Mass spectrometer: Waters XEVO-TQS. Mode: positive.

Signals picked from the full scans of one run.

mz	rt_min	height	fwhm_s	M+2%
162.371	0.32	1.3e8	12	-
162.114	0.32	1.3e8	12	-
117.928	0.32	1.3e8	24	-
117.864	0.32	1.3e8	22	-
117.800	0.32	1.3e8	24	-
117.736	0.32	1.3e8	22	-
117.671	0.32	1.3e8	18	-
117.543	0.32	1.3e8	14	-
104.351	0.32	1.3e8	8	-
104.287	0.32	1.3e8	14	-
104.159	0.32	1.3e8	10	-
104.031	0.32	1.3e8	10	-
103.967	0.32	1.3e8	10	-
103.903	0.32	1.3e8	8	-
103.839	0.32	1.3e8	8	-
103.775	0.32	1.3e8	8	-
103.711	0.32	1.3e8	8	-
118.440	0.32	1.3e8	16	-
118.376	0.32	1.3e8	20	-
118.312	0.32	1.3e8	22	-
118.184	0.32	1.3e8	24	-
122.154	0.36	1.3e8	20	-
122.090	0.36	1.3e8	22	-
122.026	0.36	1.3e8	22	-
144.760	1.99	1.3e8	131	-
145.080	5.42	1.3e8	198	-
145.016	5.42	1.3e8	198	-
144.824	5.42	1.3e8	198	-
144.760	5.42	1.3e8	198	-
144.696	5.42	1.3e8	196	-
144.952	5.76	1.3e8	200	-
145.080	5.83	1.3e8	198	-
145.016	5.83	1.3e8	198	-
144.888	5.83	1.3e8	202	-
144.824	5.83	1.3e8	198	-
145.144	5.86	1.3e8	202	-
145.208	5.86	1.3e8	196	-
144.760	5.86	1.3e8	198	-
144.696	5.90	1.3e8	196	-
144.888	6.17	1.3e8	202	-
145.016	6.20	1.3e8	198	-
144.952	6.20	1.3e8	200	-
145.144	6.20	1.3e8	202	-
144.824	6.20	1.3e8	198	-
414.781	6.20	1.3e8	6	-
415.485	6.20	1.3e8	6	-
415.421	6.20	1.3e8	6	-
568.118	6.30	1.3e8	8	-
568.182	6.30	1.3e8	8	-
656.082	6.30	1.3e8	8	-
611.908	6.30	1.3e8	8	-
611.972	6.30	1.3e8	8	-
612.036	6.30	1.3e8	8	-
612.100	6.30	1.3e8	8	-
612.164	6.30	1.3e8	8	-
612.292	6.30	1.3e8	8	-
612.356	6.30	1.3e8	8	-
612.420	6.30	1.3e8	8	-
612.484	6.30	1.3e8	8	-
612.548	6.30	1.3e8	8	-
612.612	6.30	1.3e8	8	-
612.676	6.30	1.3e8	8	-
611.844	6.30	1.3e8	8	-
568.630	6.30	1.3e8	8	-
612.740	6.30	1.3e8	8	-
656.466	6.30	1.3e8	8	-
612.804	6.30	1.3e8	8	-
612.868	6.30	1.3e8	8	-
612.932	6.30	1.3e8	8	-
612.996	6.30	1.3e8	8	-
613.060	6.30	1.3e8	8	-
656.594	6.30	1.3e8	8	-
656.530	6.30	1.3e8	8	-
657.426	6.30	1.3e8	8	-
701.408	6.30	1.3e8	6	-
701.344	6.30	1.3e8	6	-
701.280	6.30	1.3e8	6	-
701.216	6.30	1.3e8	6	-
701.152	6.30	1.3e8	6	-
701.088	6.30	1.3e8	8	-
701.024	6.30	1.3e8	8	-
700.576	6.30	1.3e8	10	-
700.512	6.30	1.3e8	8	-
700.448	6.30	1.3e8	10	-
700.319	6.30	1.3e8	8	-
700.255	6.30	1.3e8	8	-
700.191	6.30	1.3e8	10	-
700.127	6.30	1.3e8	10	-
700.063	6.30	1.3e8	8	-
699.999	6.30	1.3e8	8	-
699.935	6.30	1.3e8	10	-
699.871	6.30	1.3e8	8	-
700.384	6.30	1.3e8	10	-
657.298	6.30	1.3e8	8	-
657.234	6.30	1.3e8	8	-
657.170	6.30	1.3e8	8	-
657.106	6.30	1.3e8	8	-
657.042	6.30	1.3e8	8	-
656.914	6.30	1.3e8	8	-
656.850	6.30	1.3e8	8	-
656.786	6.30	1.3e8	8	-
657.362	6.30	1.3e8	8	-
656.722	6.30	1.3e8	8	-
656.978	6.30	1.3e8	8	-
144.760	6.58	1.3e8	198	-
145.016	6.61	1.3e8	198	-
145.144	6.61	1.3e8	202	-
145.336	6.61	1.3e8	175	-
145.272	6.61	1.3e8	181	-
145.208	6.61	1.3e8	196	-
144.696	6.61	1.3e8	196	-
144.632	6.61	1.3e8	194	-
144.568	6.61	1.3e8	177	-
758.449	6.61	1.3e8	196	-
147.001	6.64	1.3e8	151	-
146.937	6.64	1.3e8	153	-
146.873	6.64	1.3e8	151	-
146.809	6.64	1.3e8	151	-
146.745	6.64	1.3e8	149	-
146.681	6.64	1.3e8	88	-
147.194	6.64	1.3e8	86	-
758.513	6.64	1.3e8	196	-
758.321	6.64	1.3e8	196	-
758.384	6.68	1.3e8	196	-
758.257	6.68	1.3e8	194	-
758.192	6.68	1.3e8	196	-
758.769	6.68	1.3e8	190	-
758.705	6.68	1.3e8	188	-
758.641	6.68	1.3e8	194	-
359.206	6.68	1.3e8	167	-
359.270	6.68	1.3e8	167	-
359.334	6.68	1.3e8	155	-
358.950	6.68	1.3e8	169	-
359.014	6.68	1.3e8	169	-
359.078	6.68	1.3e8	169	-
359.142	6.68	1.3e8	167	-
360.679	6.68	1.3e8	153	-
360.743	6.68	1.3e8	153	-
360.807	6.68	1.3e8	153	-
360.871	6.68	1.3e8	153	-
568.182	6.75	1.3e8	10	-
568.246	6.75	1.3e8	8	-
568.310	6.75	1.3e8	10	-
568.374	6.75	1.3e8	8	-
568.438	6.75	1.3e8	8	-
567.990	6.75	1.3e8	8	-
568.054	6.75	1.3e8	10	-
568.118	6.75	1.3e8	8	-
568.502	6.75	1.3e8	8	-
359.654	6.75	1.3e8	108	-
145.400	6.78	1.3e8	86	-
759.153	6.78	1.3e8	188	-
520.293	6.78	1.3e8	12	-
520.357	6.78	1.3e8	12	-
520.421	6.78	1.3e8	10	-
520.485	6.78	1.3e8	10	-
520.549	6.78	1.3e8	10	-
520.677	6.78	1.3e8	12	-
520.741	6.78	1.3e8	10	-
520.805	6.78	1.3e8	10	-
520.869	6.78	1.3e8	10	-
520.933	6.78	1.3e8	10	-
520.997	6.78	1.3e8	8	-
520.613	6.78	1.3e8	10	-
520.229	6.78	1.3e8	10	-
520.165	6.78	1.3e8	12	-
520.101	6.78	1.3e8	10	-
519.781	6.78	1.3e8	8	-
519.845	6.78	1.3e8	10	-
519.909	6.78	1.3e8	10	-
519.973	6.78	1.3e8	10	-
520.037	6.78	1.3e8	12	-
361.575	6.78	1.3e8	106	-
146.937	6.81	1.3e8	153	-
759.345	6.81	1.3e8	181	-
759.281	6.81	1.3e8	184	-
759.217	6.81	1.3e8	184	-
759.089	6.81	1.3e8	188	-
759.025	6.81	1.3e8	188	-
758.961	6.81	1.3e8	184	-
758.897	6.81	1.3e8	181	-
758.833	6.81	1.3e8	186	-
758.769	6.81	1.3e8	190	-
758.000	6.85	1.3e8	184	-
146.809	6.85	1.3e8	151	-
146.681	6.85	1.3e8	88	-
146.617	6.85	1.3e8	86	-
147.001	6.85	1.3e8	151	-
147.130	6.85	1.3e8	151	-
759.473	6.85	1.3e8	179	-
759.409	6.85	1.3e8	181	-
144.440	6.88	1.3e8	86	-
146.873	6.88	1.3e8	151	-
146.553	6.88	1.3e8	84	-
147.258	6.88	1.3e8	86	-
145.465	6.88	1.3e8	65	-
757.936	6.92	1.3e8	177	-
759.601	6.92	1.3e8	177	-
759.537	6.92	1.3e8	179	-
759.793	6.98	1.3e8	173	-
